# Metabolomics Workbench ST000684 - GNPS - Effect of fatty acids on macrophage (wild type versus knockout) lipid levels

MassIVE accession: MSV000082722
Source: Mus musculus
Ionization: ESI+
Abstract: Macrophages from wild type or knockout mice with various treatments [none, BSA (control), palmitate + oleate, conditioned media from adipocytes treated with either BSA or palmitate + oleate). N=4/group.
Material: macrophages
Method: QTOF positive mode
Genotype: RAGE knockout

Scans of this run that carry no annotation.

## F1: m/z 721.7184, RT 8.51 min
(59.0621 16) (74.0978 9)
(88.1123 4) (184.0747 12)
(262.2554 7) (264.2719 8)
(437.2905 5) (580.5322 18)
(606.5588 16) (612.6058 12)
(623.5154 9) (630.6162 43)
(633.6546 3) (648.6260 17)
(648.6524 6) (661.4996 4)
(721.7183 100)

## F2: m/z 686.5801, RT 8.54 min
(71.0881 1) (113.1325 1)
(149.0236 12) (167.0349 3)
(205.0858 4) (261.1478 1)
(279.1589 15) (296.1855 1)
(389.3092 2) (391.2825 46)
(408.3182 1) (415.3261 1)
(459.4065 1) (523.4741 1)
(613.5609 1) (633.5822 1)
(635.3868 1) (651.4293 1)
(668.6667 1) (669.6013 1)
(686.5880 100)

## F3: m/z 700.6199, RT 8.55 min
(201.1606 2) (243.2139 1)
(257.2288 2) (266.2828 2)
(268.3019 2) (282.2760 3)
(313.2513 3) (323.2747 4)
(337.2686 2) (341.2830 5)
(363.2827 2) (367.3270 2)
(369.3550 4) (387.2850 6)
(388.2918 2) (389.3174 2)
(415.3208 21) (441.3330 5)
(537.4800 4) (561.5406 3)
(580.5380 16) (585.5016 1)
(602.5262 23) (614.6240 5)
(626.5936 1) (627.5560 1)
(632.6317 30) (664.6617 1)
(665.5026 2) (665.5870 17)
(682.5545 6) (682.6171 2)
(682.6788 4) (683.5025 3)
(683.6000 65) (700.6281 100)

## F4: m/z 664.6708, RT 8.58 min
(59.0629 19) (264.2679 15)
(266.2776 4) (278.2870 14)
(279.2840 7) (280.2921 8)
(282.2848 8) (368.3903 2)
(383.1255 2) (390.3099 3)
(439.1994 10) (440.1874 3)
(440.2162 3) (495.2600 4)
(496.2718 35) (525.4756 3)
(549.4886 100) (550.4973 7)
(551.3277 11) (552.3267 37)
(552.3715 5) (606.4152 5)
(607.3832 9) (608.3959 54)
(628.6269 7) (628.6509 3)
(629.5261 30) (629.5985 4)
(629.6393 12) (646.5795 5)
(646.6163 22) (646.6487 79)
(647.5414 3) (647.5859 5)
(647.6217 10) (647.6749 24)

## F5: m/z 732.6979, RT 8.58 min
(59.0624 9) (184.0717 23)
(185.0919 1) (547.4763 1)
(591.5195 2) (591.5400 4)
(591.5692 2) (617.5679 2)
(630.5978 3) (631.6225 6)
(632.6339 2) (633.6295 3)
(633.6452 1) (645.6208 4)
(645.6535 1) (647.5689 1)
(656.6182 4) (656.6535 2)
(656.6837 2) (674.6221 2)
(674.6525 4) (678.3681 2)
(697.6707 4) (715.4966 2)
(715.5403 2) (715.6102 1)
(732.6931 100)

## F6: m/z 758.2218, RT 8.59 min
(147.0648 2) (184.0724 1)
(207.0317 2) (221.0824 3)
(266.9999 1) (281.0500 15)
(295.1000 1) (326.9641 1)
(341.0169 6) (355.0694 5)
(400.9882 1) (415.0356 5)
(429.0855 9) (475.0032 1)
(503.1074 12) (741.1909 1)
(758.2216 100)

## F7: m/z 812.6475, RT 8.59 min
(135.1120 1) (184.0726 5)
(185.0733 1) (207.9936 4)
(252.2740 1) (264.2671 8)
(307.3018 1) (339.2857 2)
(341.3012 7) (361.2736 1)
(365.3020 1) (390.2859 1)
(393.3510 1) (421.3613 6)
(423.3841 3) (448.3444 1)
(526.3317 1) (605.5249 2)
(605.5409 1) (605.5692 1)
(614.6055 3) (614.6251 1)
(614.6569 1) (627.5314 71)
(628.5444 2) (632.6285 18)
(650.6469 2) (671.6277 5)
(671.6685 1) (752.6031 2)
(752.6460 1) (794.6819 42)
(804.0302 1) (812.6521 100)

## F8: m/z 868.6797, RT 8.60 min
(184.0717 1) (661.5997 1)
(663.6343 1) (683.5899 23)
(684.6031 1) (685.6103 4)
(809.6023 7) (810.6091 1)
(833.4133 1) (848.7015 1)
(865.7363 1) (868.6710 100)

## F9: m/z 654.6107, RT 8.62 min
(268.2670 7) (286.2709 12)
(299.2581 3) (313.2713 14)
(339.2896 18) (341.3036 22)
(353.3037 21) (355.3234 16)
(381.3328 16) (618.6282 9)
(619.5671 100) (636.6278 21)
(636.6559 7) (637.5787 19)

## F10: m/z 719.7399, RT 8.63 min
(59.0630 2) (88.1117 27)
(184.0750 9) (282.2695 2)
(301.1351 3) (313.2757 13)
(339.2955 13) (340.2909 8)
(340.3244 2) (346.3145 2)
(420.3626 3) (431.2927 4)
(441.2994 4) (578.4858 3)
(578.5189 16) (578.5438 5)
(579.5287 10) (600.6052 19)
(604.5372 93) (605.5417 3)
(605.5653 3) (618.6197 52)
(621.4832 7) (621.5157 4)
(632.6109 9) (632.6357 20)
(645.5870 5) (655.5988 5)
(659.6026 8) (659.6417 2)
(684.6065 9) (687.6497 6)
(702.5403 5) (702.6047 7)
(702.6469 4) (719.7323 100)

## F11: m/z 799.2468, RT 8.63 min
(59.0622 5) (59.0672 1)
(71.0854 1) (88.1110 1)
(113.1331 3) (129.0668 1)
(149.0223 10) (167.0373 2)
(168.0412 1) (184.0707 13)
(261.1464 4) (266.2823 1)
(279.1566 4) (361.2654 2)
(362.2702 3) (391.2824 33)
(392.2865 41) (457.1965 1)
(532.4464 1) (589.4846 1)
(599.4937 2) (614.5181 9)
(614.5349 3) (658.5872 6)
(659.6189 4) (739.4537 1)
(739.5961 19) (750.6376 1)
(769.5076 2) (781.6776 13)
(781.7402 5) (790.5612 6)
(791.0136 5) (799.2488 100)

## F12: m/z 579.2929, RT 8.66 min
(301.1393 100) (579.2918 16)

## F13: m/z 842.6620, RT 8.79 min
(149.1337 5) (264.2699 9)
(265.2727 6) (588.4754 8)
(632.6614 5) (642.6650 4)
(644.6660 11) (646.6639 5)
(655.5733 9) (657.5771 90)
(660.6665 5) (661.6643 14)
(662.6588 21) (662.6860 10)
(675.5054 4) (824.7209 100)
(824.7897 5) (825.6074 4)
(825.6401 6)

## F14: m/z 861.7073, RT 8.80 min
(59.0665 1) (184.0711 6)
(185.0745 1) (197.0777 2)
(207.9948 1) (573.4861 1)
(605.4518 2) (605.4786 2)
(665.5975 1) (676.5223 1)
(676.6439 1) (677.6296 1)
(684.6246 1) (727.4789 1)
(760.6038 1) (774.5225 1)
(801.4074 2) (801.4672 1)
(801.6331 1) (826.6890 4)
(832.5828 1) (844.6655 1)
(844.7014 5) (853.0567 1)
(858.9568 1) (861.7153 100)

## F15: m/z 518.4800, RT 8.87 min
(123.1153 5) (124.1171 1)
(159.0650 4) (240.1476 1)
(313.2809 1) (346.1917 3)
(381.3005 8) (441.3235 5)
(481.9420 4) (483.3715 4)
(501.3530 1) (516.8167 1)
(518.4799 100)

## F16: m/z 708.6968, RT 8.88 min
(59.0633 26) (264.2689 2)
(409.3299 1) (614.6226 1)
(632.6337 12) (650.6467 3)
(706.4133 1) (706.4423 1)
(708.6968 100)

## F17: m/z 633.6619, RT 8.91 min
(252.2682 9) (253.2717 6)
(264.2690 100) (265.2717 82)
(282.2791 16) (283.2828 12)
(368.3875 3) (369.3926 4)
(603.6240 10) (615.6270 47)
(631.6092 3)

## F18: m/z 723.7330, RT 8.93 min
(59.0642 2) (74.0981 6)
(88.1139 5) (89.1135 2)
(264.2681 6) (359.2728 1)
(361.2848 3) (398.2715 1)
(495.2557 2) (551.3299 2)
(551.3555 1) (607.3867 6)
(614.6140 4) (625.5081 2)
(625.5359 1) (625.5706 2)
(632.6324 31) (633.4946 2)
(633.5283 10) (634.6531 2)
(635.6575 2) (636.6471 3)
(636.6675 2) (650.6462 13)
(663.4530 22) (663.5210 1)
(670.6642 1) (687.6556 2)
(706.4564 1) (706.4927 7)
(706.5309 6) (706.6572 1)
(706.6874 1) (707.5319 1)
(721.4095 2) (723.7388 100)

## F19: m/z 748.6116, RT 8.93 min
(88.1115 1) (99.0938 1)
(184.0732 3) (364.2549 2)
(369.3441 1) (385.2689 3)
(385.2914 1) (432.3523 15)
(450.3735 1) (492.3519 1)
(563.4919 1) (563.5201 1)
(607.4844 1) (607.5135 1)
(607.5391 1) (607.5656 2)
(640.5793 1) (650.5080 2)
(688.4442 1) (688.6067 2)
(705.4592 1) (713.6200 1)
(713.6778 1) (730.5345 1)
(730.6170 2) (731.3997 2)
(731.6985 3) (748.6070 100)

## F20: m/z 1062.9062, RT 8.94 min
(413.2695 10) (627.5446 1)
(672.6271 100) (673.6231 2)
(984.7880 1) (1002.7555 1)
(1002.7877 2) (1004.7932 1)
(1044.9393 1) (1045.8654 3)
(1059.5031 1)

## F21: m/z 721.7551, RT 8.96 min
(59.0626 2) (88.1123 30)
(184.0741 2) (339.2888 3)
(340.2921 3) (347.2879 1)
(397.2725 18) (421.3576 2)
(422.3633 2) (451.2249 2)
(580.5112 1) (580.5370 6)
(606.5483 6) (616.6376 2)
(634.6533 11) (686.6143 15)
(704.6164 2) (704.6393 2)
(721.7532 100)

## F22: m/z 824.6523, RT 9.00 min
(135.1173 1) (138.0537 3)
(184.0706 4) (386.3417 1)
(416.2684 1) (428.2829 1)
(442.2894 1) (463.4269 1)
(484.3438 2) (496.3364 1)
(525.4329 1) (535.4725 1)
(537.4788 1) (540.4449 2)
(549.4832 1) (551.5023 31)
(553.4969 1) (558.4594 6)
(599.5607 1) (605.5755 1)
(639.5256 2) (639.5629 3)
(683.5803 2) (688.5452 1)
(738.6001 1) (742.5787 1)
(747.7125 1) (764.5022 2)
(764.5359 1) (764.5798 2)
(764.6119 1) (765.5902 4)
(789.6996 2) (806.7114 1)
(807.6730 2) (824.6621 100)

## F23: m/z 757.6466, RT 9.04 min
(59.0627 3) (147.0646 1)
(184.0717 2) (184.0826 1)
(365.1357 1) (367.2481 3)
(415.0514 1) (429.1011 1)
(485.3545 2) (485.3965 1)
(503.1163 3) (552.5045 1)
(572.4162 1) (574.4951 1)
(598.5640 1) (612.8876 1)
(613.8646 1) (613.9045 3)
(625.5242 3) (659.5434 1)
(675.6675 1) (694.6456 1)
(698.4736 1) (698.5010 1)
(699.5913 2) (739.6588 1)
(739.7047 1) (740.5071 2)
(740.6378 2) (740.6704 1)
(757.6480 100)

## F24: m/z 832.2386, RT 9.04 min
(147.0660 1) (207.0329 1)
(221.0842 4) (266.9972 1)
(281.0512 8) (326.9723 1)
(341.0154 2) (355.0706 20)
(400.9787 1) (415.0343 2)
(429.0900 4) (489.0711 1)
(503.1068 4) (577.1231 2)
(649.5022 1) (691.6614 7)
(725.3420 1) (745.4888 1)
(815.2054 1) (815.2371 1)
(815.6621 1) (832.2424 100)

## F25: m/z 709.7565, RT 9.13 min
(59.0629 31) (88.1135 100)
(411.3317 22) (424.3896 11)
(551.5034 25) (594.5532 26)
(596.6526 18) (622.4940 9)
(622.6301 22) (622.6472 34)
(622.6735 9) (632.5280 9)
(633.6502 18) (642.6190 27)
(646.6307 23) (646.6684 14)
(656.6746 21) (660.6398 47)
(660.6622 14) (673.6275 9)
(674.5938 37) (674.6290 47)
(674.6523 18) (674.7013 9)
(691.4965 9) (691.6413 19)
(691.6902 28) (692.4953 19)
(692.6383 24) (692.6841 28)
(692.7442 19) (707.3154 10)

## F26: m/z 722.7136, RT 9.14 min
(59.0632 9) (88.1125 1)
(184.0722 2) (291.2431 1)
(361.2820 1) (362.2478 1)
(369.3419 1) (423.3522 2)
(424.3736 1) (427.3664 1)
(427.4131 1) (494.5004 1)
(549.4782 1) (579.3489 4)
(607.3776 1) (607.5220 1)
(607.5548 4) (607.5864 3)
(627.5257 1) (646.6464 5)
(655.6508 1) (673.6000 1)
(673.6476 2) (673.6660 1)
(687.6150 2) (687.6678 3)
(687.7271 1) (704.7266 1)
(705.4810 4) (705.5088 7)
(705.5860 1) (705.6316 2)
(705.6718 3) (705.6959 2)
(714.0222 1) (722.7123 100)

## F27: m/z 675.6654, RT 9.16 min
(360.3521 34) (640.6277 100)
(658.6387 4) (675.6655 12)

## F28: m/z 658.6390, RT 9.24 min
(360.3518 16) (640.6277 100)
(658.6452 23)

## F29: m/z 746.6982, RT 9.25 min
(72.0462 4) (88.1143 43)
(89.0721 19) (184.0729 51)
(255.2125 8) (339.2822 8)
(360.3449 4) (382.3344 8)
(583.5264 4) (585.4749 6)
(605.5520 97) (606.5586 4)
(631.5698 16) (640.6215 35)
(640.6495 5) (648.5168 11)
(649.5240 8) (660.6693 10)
(664.6422 7) (679.6373 5)
(680.6206 100) (680.6702 4)
(681.6299 10) (686.6251 53)
(687.4289 22) (700.5988 4)
(702.5877 4) (703.4589 7)
(703.4786 16) (711.6121 9)
(728.6940 5) (728.7277 15)
(729.5730 49) (729.5971 17)
(729.6249 14) (729.7225 11)

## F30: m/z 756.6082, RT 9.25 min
(337.2402 18) (397.2928 3)
(416.3056 1) (551.5164 1)
(625.5148 1) (696.5822 30)
(697.4810 1) (697.5852 1)
(721.6072 1) (739.6649 1)
(754.2412 1) (756.6034 100)

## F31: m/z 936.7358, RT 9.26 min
(301.1427 10) (607.5410 1)
(617.5121 2) (635.5078 2)
(637.4915 1) (658.6473 100)
(876.5753 2) (901.7629 3)
(901.7981 1) (901.8331 1)
(919.6891 2) (919.7573 2)

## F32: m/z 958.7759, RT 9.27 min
(301.1414 27) (631.4915 2)
(659.5190 2) (663.4559 2)
(680.6210 100)

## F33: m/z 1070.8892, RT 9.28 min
(184.0710 1) (411.9518 1)
(413.2661 50) (414.2783 1)
(663.4486 2) (679.6089 1)
(680.4862 1) (680.6204 52)
(969.8128 1) (969.8364 1)
(1012.8039 1) (1033.9341 1)
(1034.9454 9) (1070.8787 100)

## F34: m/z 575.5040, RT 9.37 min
(149.0226 14) (150.0255 5)
(205.0850 8) (206.0892 5)
(237.2230 1) (263.2357 1)
(279.1591 17) (280.1633 15)
(296.1878 1) (297.1853 1)
(557.5745 1) (573.6392 1)
(573.6602 1) (575.5007 100)

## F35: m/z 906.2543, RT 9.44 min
(111.0932 1) (147.0642 1)
(207.0309 1) (221.0852 3)
(267.0010 1) (281.0513 4)
(295.1038 1) (341.0170 5)
(355.0703 12) (415.0382 1)
(429.0904 17) (503.1113 1)
(579.5380 1) (606.5738 1)
(629.5535 1) (633.5087 1)
(817.6209 1) (871.7941 1)
(888.9005 1) (889.2454 1)
(889.7143 1) (906.2612 100)

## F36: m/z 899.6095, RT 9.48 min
(256.2610 1) (616.5038 1)
(617.5068 3) (817.6105 100)
(864.7582 1) (899.6207 32)

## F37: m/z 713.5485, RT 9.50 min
(149.1305 1) (197.0811 13)
(203.1780 1) (231.2080 1)
(237.1115 1) (369.3618 1)
(411.3408 2) (412.3522 4)
(439.3760 4) (440.3828 9)
(457.2251 1) (467.3998 2)
(467.4218 1) (468.4134 3)
(495.4529 3) (496.4519 5)
(523.4734 1) (524.4865 1)
(529.4623 2) (551.5206 1)
(552.5095 1) (565.4370 1)
(580.5353 2) (580.5587 1)
(598.4995 1) (617.4484 1)
(631.4800 1) (640.5999 2)
(657.4738 1) (678.4424 1)
(681.5187 2) (695.5456 3)
(695.6748 1) (696.6851 1)
(711.2830 1) (713.5491 100)

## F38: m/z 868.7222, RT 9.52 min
(74.0969 2) (184.0714 3)
(207.9947 2) (417.3377 1)
(549.4738 3) (551.5071 3)
(565.2326 1) (566.5081 1)
(567.4824 1) (576.5120 2)
(577.5120 4) (579.5329 3)
(581.5383 2) (593.5197 1)
(595.4630 1) (595.5092 2)
(681.4162 1) (683.5952 49)
(684.5905 2) (781.5129 1)
(783.5839 4) (791.5560 3)
(803.4604 1) (803.4868 2)
(803.5372 3) (808.5619 2)
(808.5906 2) (810.6055 7)
(817.5226 1) (819.5214 1)
(833.6101 1) (833.7221 1)
(833.7508 3) (851.7519 5)
(865.9230 2) (868.7111 100)

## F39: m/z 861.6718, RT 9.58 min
(133.1063 1) (197.0797 2)
(203.1802 1) (207.9975 1)
(208.0091 1) (235.0948 1)
(237.1062 1) (331.2093 1)
(339.1925 2) (347.2022 1)
(355.1905 2) (451.4311 1)
(473.4067 1) (654.5576 1)
(655.4703 1) (697.5322 1)
(713.6250 1) (741.4472 2)
(760.5582 1) (774.5236 2)
(779.6217 1) (797.6235 4)
(801.4025 1) (825.7926 1)
(826.7623 2) (829.6413 2)
(829.6685 2) (843.6895 1)
(844.4733 1) (844.7681 2)
(844.8281 1) (844.8683 1)
(853.0735 1) (858.5424 1)
(858.8422 1) (861.6742 100)

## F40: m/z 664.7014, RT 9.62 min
(88.1118 1) (97.0993 1)
(155.1768 1) (268.3014 2)
(296.3317 12) (314.3446 1)
(327.0732 2) (368.3856 3)
(368.4011 1) (383.1435 3)
(393.2338 1) (396.4125 2)
(439.2064 2) (440.2021 4)
(440.2279 2) (495.2672 7)
(496.2709 15) (549.4870 27)
(550.4936 2) (551.3260 3)
(552.3307 11) (563.5591 2)
(607.3817 3) (608.3906 12)
(608.4289 2) (615.6025 4)
(629.5420 9) (629.6626 1)
(632.6401 2) (646.6850 21)
(646.7375 2) (647.4708 3)
(647.5317 1) (647.6627 13)
(647.7034 2) (664.6963 100)
